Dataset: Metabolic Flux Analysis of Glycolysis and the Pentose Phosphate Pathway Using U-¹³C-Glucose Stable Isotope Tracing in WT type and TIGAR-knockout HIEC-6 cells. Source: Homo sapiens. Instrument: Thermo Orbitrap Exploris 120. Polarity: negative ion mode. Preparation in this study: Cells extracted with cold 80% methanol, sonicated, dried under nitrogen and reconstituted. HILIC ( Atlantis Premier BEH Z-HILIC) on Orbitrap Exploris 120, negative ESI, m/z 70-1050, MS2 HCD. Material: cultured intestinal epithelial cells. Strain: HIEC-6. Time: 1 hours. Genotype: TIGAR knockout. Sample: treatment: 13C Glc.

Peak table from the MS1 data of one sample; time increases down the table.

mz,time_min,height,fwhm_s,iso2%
217.0298,4.72,2.0e5,2,-
278.9814,4.72,1.3e6,2,7
215.0329,4.72,5.5e5,2,-
87.0087,4.72,1.9e5,2,-
239.0773,4.73,5.1e5,2,-
199.0718,4.73,2.5e5,2,-
180.0778,4.73,8.7e5,1,-
217.0963,4.73,8.4e5,1,-
199.0917,4.73,8.2e5,1,-
308.0987,4.73,4.3e5,2,-
311.1088,4.73,2.1e5,2,-
343.1234,4.74,1.8e6,3,-
484.0901,4.74,3.9e5,2,-
626.1146,4.74,1.9e5,5,-
544.1114,4.74,2.6e5,5,-
128.0353,4.75,4.5e5,5,-
402.0870,4.75,3.7e5,5,-
87.0563,4.75,1.5e6,3,-
199.0724,4.75,1.1e6,2,64
490.1294,4.75,7.7e5,3,50
619.1933,4.75,5.6e5,3,-
356.0167,4.75,2.9e5,3,-
220.0702,4.75,2.4e5,4,-
155.0826,4.75,2.1e5,3,-
254.0238,4.75,2.0e5,3,-
511.1068,4.75,2.0e5,3,-
559.1720,4.75,1.9e5,3,-
180.0778,4.76,1.6e6,2,-
694.2753,4.76,1.2e6,2,-
537.1903,4.76,1.1e6,3,-
238.0809,4.76,9.5e5,4,-
380.1051,4.76,6.3e5,4,-
274.0576,4.76,5.0e5,5,-
199.0855,4.76,3.6e5,3,-
701.1964,4.76,3.6e5,3,-
493.1176,4.76,3.3e5,2,-
280.0030,4.76,2.7e5,3,-
215.8845,4.76,2.3e5,3,-
113.0720,4.76,1.9e5,2,-
203.0866,4.76,1.4e6,3,-
